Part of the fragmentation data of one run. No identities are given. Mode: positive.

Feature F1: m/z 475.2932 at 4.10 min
473.3147:32%,399.3176:20%,337.1961:21%,307.2036:19%,255.1969:20%,241.1970:40%,231.1772:19%,229.1980:21%,227.1450:20%,217.1564:28%,213.1614:23%,205.1587:66%,201.1647:100%,191.1403:30%,187.1473:81%,177.1229:19%,175.1478:25%,174.0835:20%,171.1140:37%,170.0998:22%,166.0888:23%,165.0893:21%,163.1462:37%,159.1159:47%,149.0956:54%,147.1180:45%,147.0514:23%,145.0980:70%,137.0552:34%,135.1071:22%,133.0990:39%,131.0704:19%,105.0718:24%.

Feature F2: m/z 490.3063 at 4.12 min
487.3373:7%,474.3072:4%,473.3124:13%,472.3042:35%,454.3030:10%,413.2015:4%,372.2569:15%,354.2477:8%,243.1031:5%,223.2139:4%,203.1719:9%,203.1408:11%,203.1203:5%,201.1549:5%,197.0597:12%,196.0589:100%,187.1463:4%,178.0474:44%,175.1507:7%,160.0409:18%,150.0536:6%,147.1169:9%,136.1158:5%,109.0984:5%,105.0545:4%,104.0515:5%.

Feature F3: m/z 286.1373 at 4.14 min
202.0572:12%,201.0539:100%,173.0580:8%,172.0467:3%,171.0433:23%,159.0429:6%,151.0988:3%,144.0507:2%,143.0478:23%,136.0462:3%,135.0426:24%,116.0568:2%,115.0527:21%.

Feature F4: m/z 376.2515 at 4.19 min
358.2473:9%,357.2831:5%,343.2280:5%,339.2702:3%,303.1873:17%,302.1852:100%,294.1923:10%,293.1864:57%,292.2015:99%,292.1562:4%,276.1802:4%,275.1755:46%,274.1941:4%,243.2115:3%,220.1102:3%,219.1132:9%,218.1286:24%,215.1787:4%,210.1178:9%,209.1287:72%,208.1436:18%,191.1170:3%,189.1301:3%,159.1160:2%,147.1160:3%,145.0975:3%,135.1165:4%,133.1005:4%,126.0538:5%,125.0694:11%,121.0981:2%,119.0833:2%,107.0841:6%,105.0691:3%.

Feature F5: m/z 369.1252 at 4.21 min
285.1119:14%,254.0906:3%,253.0859:18%,225.0891:9%,221.0588:6%,219.0673:5%,213.0547:2%,193.0634:3%,178.0563:11%,177.0533:100%,163.0384:3%,162.0640:2%,161.0584:19%,151.0740:5%,149.0573:13%,146.0320:10%,145.0275:77%,137.0587:7%,136.0497:6%,134.0366:2%,117.0320:13%.

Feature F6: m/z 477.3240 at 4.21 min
477.3295:31%,475.2946:6%,449.2497:6%,432.2484:2%,431.2475:10%,418.3212:8%,417.3070:9%,414.2895:2%,413.2371:3%,395.2250:4%,391.1479:2%,339.2146:2%,336.1358:3%,289.1933:2%,258.1095:2%,201.1645:3%,191.1454:4%,189.1319:4%,187.1477:3%,181.0836:2%,176.1522:2%,175.1459:3%,163.1436:3%,161.1334:2%,151.0739:3%,149.1281:2%,149.0951:3%,147.1186:3%,142.0691:4%,141.0635:100%,141.0313:3%,135.0776:2%,123.1168:3%,121.0972:3%,119.0834:3%,107.0857:2%.

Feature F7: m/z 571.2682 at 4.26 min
475.2181:6%,287.1599:12%,287.1415:11%,286.1432:100%,239.0881:5%,201.0551:68%,181.0823:8%,173.0585:5%,135.0460:6%,123.1165:5%,120.0813:7%,109.1026:6%,107.0806:6%.

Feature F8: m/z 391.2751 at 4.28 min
356.2649:10%,355.2621:46%,337.2517:24%,319.2411:9%,310.2603:24%,309.2563:100%,261.1832:8%,245.1523:9%,241.1939:5%,229.1571:6%,227.1784:14%,227.1417:11%,225.1618:6%,215.1782:26%,213.1634:21%,201.1626:28%,199.1468:37%,187.1467:11%,185.1310:12%,173.1318:8%,171.1145:7%,161.1311:12%,159.1157:14%,157.1014:5%,149.1325:23%,147.1159:19%,146.1028:6%,145.0997:65%,135.1159:6%,133.0995:12%,131.0837:7%,121.0989:9%,119.0849:9%,109.0989:7%,107.0834:8%,105.0684:8%.

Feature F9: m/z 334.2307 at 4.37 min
278.2460:9%,227.0998:7%,224.1998:17%,203.1787:7%,182.1875:6%,179.0981:7%,177.1272:6%,163.0751:7%,153.1102:6%,135.1124:11%,126.0902:7%,124.0452:8%,123.0419:100%,123.0173:8%,121.0978:5%,121.0786:6%,112.0734:9%,111.0444:6%,110.0610:6%,109.1015:6%,86.0946:56%.

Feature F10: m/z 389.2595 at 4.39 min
371.2570:20%,354.2502:11%,353.2440:28%,335.2381:21%,326.2553:39%,325.2511:91%,308.2469:12%,307.2390:37%,255.2103:12%,243.1385:12%,229.1617:22%,217.1597:11%,213.1614:43%,211.1467:25%,201.1618:20%,200.1529:11%,199.1485:37%,197.1314:25%,187.1483:14%,185.1294:17%,175.1469:11%,171.1163:23%,165.1270:11%,161.1290:13%,159.1160:28%,157.1035:13%,148.1206:9%,147.1160:100%,145.0994:55%,143.0858:22%,137.0932:10%,135.1181:9%,133.0989:26%,121.1011:12%,119.0853:18%,95.0855:10%.

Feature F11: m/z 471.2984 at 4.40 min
463.2296:6%,446.2346:11%,445.2333:27%,435.2912:8%,433.2272:9%,427.2155:12%,411.2434:14%,396.2513:8%,328.2416:6%,285.2446:8%,231.1762:7%,202.1057:6%,196.0572:25%,189.1239:9%,187.1515:6%,184.0729:100%,178.0500:17%,175.1513:10%,167.0640:6%,165.0913:11%,145.1025:7%,137.0579:14%,124.9982:10%,119.0891:7%.

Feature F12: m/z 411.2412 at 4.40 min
395.2972:50%,392.2761:33%,353.2520:41%,351.3094:51%,350.3076:37%,341.1011:34%,339.2094:40%,331.2166:30%,319.2789:36%,318.2782:63%,287.1983:32%,278.1453:46%,269.1876:55%,241.1450:33%,225.1644:51%,211.1470:45%,209.1354:32%,197.1294:68%,195.1194:28%,192.1098:29%,189.1316:47%,185.1297:37%,171.1166:34%,167.0933:100%,165.0541:28%,159.1190:28%,148.1187:29%,145.1022:44%,143.0839:46%,136.1181:35%,135.0826:34%,129.0633:32%,121.0965:27%,107.0843:40%,98.9769:51%,95.0825:31%.

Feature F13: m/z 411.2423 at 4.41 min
396.2991:30%,395.2994:64%,353.2460:36%,339.2163:68%,318.2733:100%,287.1914:30%,269.1977:44%,267.0156:30%,251.1771:35%,225.1434:33%,223.1441:62%,222.1124:35%,215.1416:35%,211.1443:36%,209.0782:63%,197.1320:49%,189.1255:36%,187.1494:38%,185.1299:61%,183.1198:56%,173.0964:51%,169.0948:30%,151.0722:41%,105.0672:75%.

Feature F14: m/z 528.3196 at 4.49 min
493.3127:38%,492.3094:96%,382.2028:17%,340.2685:23%,339.2659:100%,321.2559:57%,297.2565:27%,290.1382:21%,262.1080:17%,250.1084:17%,243.1757:22%,236.0904:90%,229.1925:17%,229.1572:48%,225.1659:29%,218.0802:35%,215.1790:89%,213.1610:28%,211.1479:55%,203.1805:24%,201.1638:45%,199.1458:17%,189.1633:19%,187.1482:31%,185.1332:25%,175.1462:22%,163.1480:21%,161.1301:30%,159.1153:25%,149.1319:42%,147.1159:48%,145.0992:20%,135.1161:23%,133.1005:20%,119.0813:17%,107.0852:27%.

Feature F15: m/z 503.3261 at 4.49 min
503.3270:6%,501.3562:15%,440.3193:9%,439.3200:16%,421.3100:7%,411.3239:15%,393.3102:6%,342.2657:6%,225.1104:6%,219.1394:6%,207.1342:6%,205.1558:7%,204.1815:7%,203.1790:100%,203.1463:12%,201.1615:12%,191.1792:6%,191.1430:24%,189.1640:28%,189.1276:21%,187.1497:12%,178.1687:5%,177.1639:11%,175.1482:15%,173.1290:20%,171.1167:7%,168.0699:5%,163.1496:20%,161.0912:7%,159.1190:6%,149.1311:7%,147.1147:6%,147.0793:5%,145.1029:7%,131.0838:8%,107.0859:5%.

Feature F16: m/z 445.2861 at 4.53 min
445.2908:18%,428.2845:29%,427.2818:100%,410.2791:17%,409.2720:54%,391.2629:31%,331.2260:32%,313.2118:16%,311.1963:16%,301.1779:26%,295.2040:18%,283.1690:24%,267.1725:14%,265.1575:26%,259.1713:14%,247.1475:21%,245.1507:24%,239.1441:14%,227.1417:27%,223.1465:14%,199.1473:16%,197.1297:21%,193.1193:14%,191.1432:22%,187.1122:13%,185.1308:17%,183.1295:19%,181.1212:34%,171.1141:15%,165.1279:25%,161.0963:19%,155.0830:13%,149.0936:14%,135.0777:13%,121.0651:21%,109.0641:25%.

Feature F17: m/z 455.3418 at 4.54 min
286.2392:26%,285.2422:100%,233.1547:17%,219.1774:30%,217.1945:22%,217.1613:12%,205.1937:18%,205.1568:17%,203.1791:40%,201.1640:64%,199.1439:19%,192.1825:12%,191.1793:72%,191.1428:12%,189.1629:60%,187.1502:19%,177.1259:11%,175.1488:29%,173.1323:23%,173.0175:14%,165.0864:10%,163.1461:12%,161.1298:13%,159.1140:21%,149.1324:30%,147.1108:23%,145.0994:15%,135.1178:23%,133.0975:13%,131.0856:12%,121.1013:19%,119.0843:15%,109.0983:19%,107.0853:16%,98.9806:10%,95.0845:18%.

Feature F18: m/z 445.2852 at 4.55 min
428.2861:28%,427.2833:100%,410.2754:17%,409.2721:55%,391.2623:22%,331.2266:31%,313.2139:14%,311.2004:19%,301.1783:25%,295.2054:11%,283.1689:17%,277.1940:10%,265.1565:22%,245.1530:19%,241.1579:11%,227.1426:28%,223.1468:10%,215.1423:11%,213.1263:11%,203.1423:12%,197.1315:10%,191.1415:10%,185.1308:16%,183.1380:16%,183.1154:15%,181.1210:24%,173.0947:23%,171.1157:10%,165.1266:17%,163.1106:12%,161.0954:15%,157.1006:10%,145.0980:11%,125.0945:12%,121.0636:18%,109.0633:17%.

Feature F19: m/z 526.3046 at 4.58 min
373.2729:6%,356.2646:11%,355.2624:35%,338.2539:6%,337.2525:18%,327.2650:6%,319.2404:10%,310.2594:26%,309.2566:100%,259.1700:5%,245.1530:10%,241.1930:4%,229.1582:7%,227.1797:7%,227.1424:6%,225.1631:4%,215.1791:14%,213.1629:11%,211.1458:5%,209.1340:5%,201.1624:13%,199.1463:15%,193.1204:4%,187.1452:5%,185.1304:6%,163.1490:5%,161.1326:8%,159.1166:10%,149.1310:12%,147.1156:9%,146.1017:4%,145.1001:38%,136.0370:5%,133.0979:4%,121.1001:4%,107.0835:6%.

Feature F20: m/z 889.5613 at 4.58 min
447.3034:6%,446.2986:25%,445.2943:100%,429.2908:2%,428.2863:7%,427.2826:23%,410.2759:2%,409.2718:11%,391.2600:2%,332.2272:9%,331.2250:35%,319.1815:3%,313.2183:8%,301.1736:3%,295.2065:7%,245.1460:3%,227.1400:3%.

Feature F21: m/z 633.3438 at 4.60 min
504.3185:25%,472.3422:41%,470.3249:17%,412.2552:25%,411.2573:30%,314.1095:20%,299.1021:18%,274.1080:65%,242.1391:16%,235.0988:15%,186.1431:18%,185.1321:16%,183.0667:50%,181.1004:21%,171.1158:35%,164.0366:54%,163.1481:17%,162.1098:19%,159.1107:36%,157.0991:17%,157.0492:24%,151.0752:20%,148.0943:15%,145.0995:20%,144.1009:61%,143.0849:34%,131.0832:40%,130.0824:38%,130.0479:20%,129.0676:24%,122.0275:29%,119.0846:30%,117.0640:20%,95.0785:16%,93.0691:16%,85.0266:100%.

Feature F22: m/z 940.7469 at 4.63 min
806.0630:5%,739.4009:5%,720.3491:6%,676.3519:7%,646.3622:6%,643.3900:5%,611.3126:5%,607.2600:5%,594.3275:6%,593.2797:5%,565.2925:5%,531.3234:6%,522.2670:8%,510.2744:6%,499.2902:5%,481.5098:5%,438.2127:5%,437.1926:5%,428.2491:8%,354.2203:5%,327.1288:5%,316.1511:14%,298.1444:7%,257.1395:6%,243.1856:5%,242.1799:5%,224.0859:5%,209.0923:12%,188.1132:16%,187.1069:100%,153.0609:5%,136.0736:6%,129.0996:18%.

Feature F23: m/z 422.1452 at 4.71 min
344.1763:12%,343.1650:3%,342.1614:8%,328.1452:2%,300.1122:3%,285.1609:5%,284.1552:23%,282.1387:2%,271.1418:19%,270.1395:100%,257.1292:5%,256.1242:7%,255.1150:3%,243.1146:2%,242.1079:8%,201.0796:4%.

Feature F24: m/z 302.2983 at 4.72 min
285.2968:29%,284.2924:100%,199.1050:27%,173.1308:26%,168.1746:26%,121.0977:27%,106.0840:33%,102.0898:33%,93.0685:41%,88.0731:44%,86.0973:29%.

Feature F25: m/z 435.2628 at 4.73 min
433.2627:39%,433.2037:12%,375.2496:100%,371.1871:13%,331.2369:12%,331.2085:13%,321.1702:14%,318.2776:18%,295.1508:12%,249.0921:15%,215.1483:16%,213.1667:26%,201.1554:14%,184.0678:14%,176.1484:12%,175.1495:16%,148.0380:13%,147.1197:16%,147.0437:19%,141.9716:12%,130.0900:13%,122.1062:13%,107.0822:29%,84.0769:17%.

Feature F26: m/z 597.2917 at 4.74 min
338.2758:23%,337.2738:100%,335.0784:4%,319.2534:2%,317.0642:4%,264.2388:2%,263.2394:4%,261.0384:3%,245.2154:3%,190.1636:3%,173.0196:6%,155.0092:17%,153.1247:3%,149.1310:3%,147.1126:3%,137.1311:3%,131.0866:2%,123.1151:2%,121.0974:2%,109.1008:5%,107.0848:2%,105.0718:2%,98.9832:7%,95.0855:4%,93.0685:3%.

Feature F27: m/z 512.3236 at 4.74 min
494.3197:3%,258.1108:4%,185.0757:4%,184.0725:100%,144.0787:3%,124.9989:5%,104.1051:17%.

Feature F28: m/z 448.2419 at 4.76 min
403.2471:5%,402.2469:20%,389.2352:10%,388.2284:30%,342.2206:12%,192.0320:18%,187.1475:6%,174.0198:6%,172.0394:6%,160.1181:5%,160.0345:5%,159.1158:8%,157.0990:8%,151.0753:6%,149.1326:5%,146.0262:17%,145.0981:12%,143.0868:8%,134.0067:9%,133.1006:9%,133.0072:7%,132.0096:100%,131.0826:10%,131.0145:6%,129.0688:8%,128.0594:5%,119.0841:10%,117.0685:9%,116.0684:10%,114.0508:5%,107.0850:6%,106.0732:5%,95.0816:5%,93.0677:7%,91.0529:17%,86.0044:13%.

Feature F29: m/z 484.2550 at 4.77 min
481.3242:6%,466.2442:5%,381.3237:8%,312.2514:16%,300.2595:10%,299.2568:100%,225.2172:8%,225.0420:6%,207.0997:6%,184.0627:7%,155.0084:11%,149.0950:12%,135.1145:7%,109.1007:9%.

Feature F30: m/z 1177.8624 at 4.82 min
786.5967:3%,785.5933:8%,376.2922:3%,375.2886:15%,359.2855:3%,358.2818:24%,357.2783:100%,339.2680:7%.

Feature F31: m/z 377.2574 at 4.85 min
358.2803:30%,357.2785:100%,339.2651:25%,261.1823:20%,248.1665:14%,247.1679:23%,243.2141:13%,229.1930:26%,221.1494:12%,216.1779:14%,215.1799:74%,201.1678:35%,195.1348:23%,189.1640:15%,187.1476:13%,177.1270:14%,175.1467:33%,173.1299:25%,167.1049:15%,163.1523:18%,161.1309:54%,159.1120:14%,151.1093:13%,149.1300:22%,147.1169:88%,145.0988:15%,135.1165:60%,133.1006:40%,131.0802:17%,121.0993:45%,119.0817:29%,109.1003:54%,107.0829:33%,105.0682:31%,93.0674:13%,91.0503:14%.

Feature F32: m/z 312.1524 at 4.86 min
228.0768:5%,227.0695:42%,200.0769:8%,199.0752:27%,198.0629:5%,197.0590:38%,170.0665:12%,169.0639:100%,164.1045:2%,161.0572:4%,159.0452:3%,151.0966:2%,142.0720:10%,141.0687:84%,138.0900:3%,131.0478:17%,115.0483:2%,112.0749:4%,103.0524:8%.

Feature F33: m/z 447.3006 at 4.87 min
430.3049:18%,429.2981:77%,412.2940:22%,411.2895:85%,333.2423:25%,316.2343:32%,315.2324:100%,297.2204:58%,279.2114:36%,255.2109:11%,241.1950:16%,239.1778:13%,237.1629:14%,215.1421:17%,209.1316:11%,203.1416:17%,199.1465:26%,189.1262:16%,188.1506:11%,187.1473:51%,185.1329:24%,183.1174:11%,173.1311:49%,171.1164:16%,163.1101:12%,161.1312:20%,159.1138:31%,157.1017:12%,147.1164:15%,145.1004:30%,135.1153:15%,133.1000:38%,131.0827:14%,121.0998:13%,107.0841:14%,95.0838:12%.

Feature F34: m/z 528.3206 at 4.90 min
493.3149:29%,492.3094:42%,340.2666:14%,339.2676:45%,330.1681:13%,321.2566:17%,290.1373:14%,236.0901:100%,229.1573:16%,225.1623:12%,218.0792:19%,217.1590:13%,215.1763:23%,201.1645:51%,191.1420:13%,189.1648:22%,189.1246:12%,187.1458:13%,185.1313:13%,177.1247:41%,175.1460:35%,175.1113:15%,173.1322:11%,163.1467:21%,163.1115:23%,161.1311:38%,159.1165:15%,154.0519:27%,149.1316:19%,147.1145:25%,145.1005:13%,135.1169:14%,133.1003:20%,121.0997:13%,119.0825:13%,107.0863:12%.

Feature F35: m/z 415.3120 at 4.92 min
398.3113:23%,397.3080:100%,355.2578:8%,315.2323:13%,289.2155:15%,287.1965:13%,255.2105:29%,254.2038:16%,241.1929:18%,239.1767:19%,235.1683:9%,228.1817:8%,227.1793:22%,215.1789:12%,213.1624:26%,199.1479:32%,188.1514:8%,187.1444:22%,185.1319:14%,173.1304:10%,171.1164:17%,161.1298:14%,159.1158:26%,157.0986:15%,149.1328:13%,147.1158:31%,145.1006:36%,135.1179:8%,133.0982:11%,123.1158:12%,121.0989:15%,119.0824:19%,109.0997:11%,107.0851:12%,105.0689:10%,95.0847:12%.

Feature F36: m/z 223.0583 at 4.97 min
210.0180:15%,209.0099:100%,207.0316:47%,198.9866:14%,196.9731:17%,193.0954:12%,192.9780:19%,190.9997:72%,169.0328:20%,151.1093:13%.

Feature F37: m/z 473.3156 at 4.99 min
471.3114:25%,451.2285:13%,409.3442:12%,300.2569:14%,299.2560:50%,266.2914:15%,229.1971:13%,227.1756:21%,215.1826:15%,213.1679:15%,207.0614:11%,205.1820:10%,203.1806:29%,201.1620:56%,199.1512:12%,196.0588:100%,191.1783:33%,189.1637:16%,187.1473:57%,178.0466:29%,177.1637:20%,175.1495:22%,173.1280:12%,171.1169:21%,163.1452:16%,161.1310:28%,159.1173:24%,147.1170:15%,145.1038:16%,135.1165:16%,133.0975:10%,123.1142:12%,121.1017:12%,119.0824:14%,109.0986:12%,105.0704:14%.

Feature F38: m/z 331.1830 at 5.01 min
313.1798:5%,286.1887:8%,285.1837:43%,268.1774:10%,267.1734:30%,257.1942:4%,245.1524:7%,244.1414:4%,243.1366:24%,242.1288:7%,229.1225:15%,226.1311:4%,225.1272:31%,217.1210:10%,216.1089:14%,215.1059:100%,211.1110:6%,205.1216:10%,203.1057:13%,201.0893:4%,200.0832:8%,198.0984:5%,197.1314:7%,197.0957:23%,191.1056:28%,189.0892:3%,187.0752:7%,185.0953:6%,183.0798:8%,175.0744:3%,173.0591:24%,169.1012:7%,165.0896:5%,163.0749:4%,157.0656:4%,149.0597:9%.

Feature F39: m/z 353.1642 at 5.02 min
308.1682:25%,307.1672:100%,290.9676:11%,262.2234:13%,261.2198:31%,245.1641:15%,187.1476:25%,186.0981:11%,179.1425:11%,174.1348:11%,173.1318:15%,163.1509:20%,161.0985:11%,160.1185:12%,159.1160:25%,149.1297:33%,145.0995:33%,135.1158:23%,132.0907:17%,131.0815:11%,121.1024:37%,117.0666:23%,109.1036:21%,107.0831:61%,95.0841:21%,93.0671:27%,91.0509:18%.

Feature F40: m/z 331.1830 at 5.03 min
286.1880:9%,285.1843:40%,268.1775:7%,267.1735:29%,257.1897:4%,245.1530:5%,243.1374:24%,242.1284:6%,229.1216:16%,226.1299:5%,225.1269:30%,217.1214:11%,216.1095:14%,215.1061:100%,211.1104:7%,205.1211:10%,203.1058:11%,201.0898:5%,200.0826:6%,199.1107:3%,198.0993:5%,197.1320:5%,197.0950:26%,191.1058:25%,187.1113:4%,187.0745:8%,185.0946:5%,183.0793:8%,175.0750:4%,174.0630:3%,173.0588:22%,169.0991:6%,169.0638:4%,165.0907:6%,163.0736:5%,149.0585:7%.

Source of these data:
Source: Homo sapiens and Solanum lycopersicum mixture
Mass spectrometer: maXis
Material: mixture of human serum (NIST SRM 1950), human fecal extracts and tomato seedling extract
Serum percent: 50
Extract: 70/30 methanol/water, SPE Oasis HLB
Study: Gradient benchmark dataset for ordination methods (q-TOF data only)
Tags: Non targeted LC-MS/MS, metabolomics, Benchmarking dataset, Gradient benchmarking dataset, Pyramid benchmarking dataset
